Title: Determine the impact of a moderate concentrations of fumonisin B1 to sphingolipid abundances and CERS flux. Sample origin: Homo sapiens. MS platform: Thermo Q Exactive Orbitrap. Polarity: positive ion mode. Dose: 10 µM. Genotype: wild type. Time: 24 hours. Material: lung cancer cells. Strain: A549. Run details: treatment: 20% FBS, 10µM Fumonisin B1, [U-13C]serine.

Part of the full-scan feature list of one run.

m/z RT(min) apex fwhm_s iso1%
785.606 11.19 5.6e6 4 49
722.564 11.19 2.1e6 4 -
831.591 11.20 2.7e6 5 56
742.311 11.21 1.6e7 4 31
690.544 11.23 3.3e6 8 49
540.504 11.23 1.9e6 4 31
681.523 11.23 6.0e6 4 35
703.576 11.24 3.9e8 5 46
725.557 11.24 1.5e7 5 46
646.582 11.24 3.0e6 9 48
835.622 11.24 1.8e6 5 47
1406.144 11.25 3.7e6 4 98
817.570 11.26 9.3e6 6 48
854.570 11.26 6.7e6 5 52
767.554 11.26 2.2e6 6 -
930.607 11.27 2.7e6 5 -
814.560 11.27 2.5e6 6 -
1409.106 11.28 5.1e6 4 84
1486.085 11.29 6.2e6 4 81
802.536 11.29 3.5e6 5 44
1436.070 11.29 2.2e6 4 81
780.554 11.30 8.9e7 6 50
728.520 11.30 1.8e7 5 47
1412.070 11.30 1.5e7 4 87
706.538 11.30 4.8e8 6 42
783.562 11.30 1.8e6 6 -
1595.111 11.31 2.7e6 3 110
629.550 11.32 2.8e7 5 44
906.607 11.32 1.8e7 5 51
889.581 11.32 7.4e6 5 54
759.337 11.32 6.8e6 5 -
911.562 11.32 3.0e6 5 55
1571.111 11.32 1.9e6 3 82
742.311 11.33 2.0e7 5 32
882.607 11.33 1.2e7 5 54
830.570 11.33 7.6e6 8 50
865.580 11.33 6.6e6 5 48
738.507 11.33 4.9e6 5 50
768.554 11.34 7.9e6 6 44
746.560 11.34 2.8e6 10 -
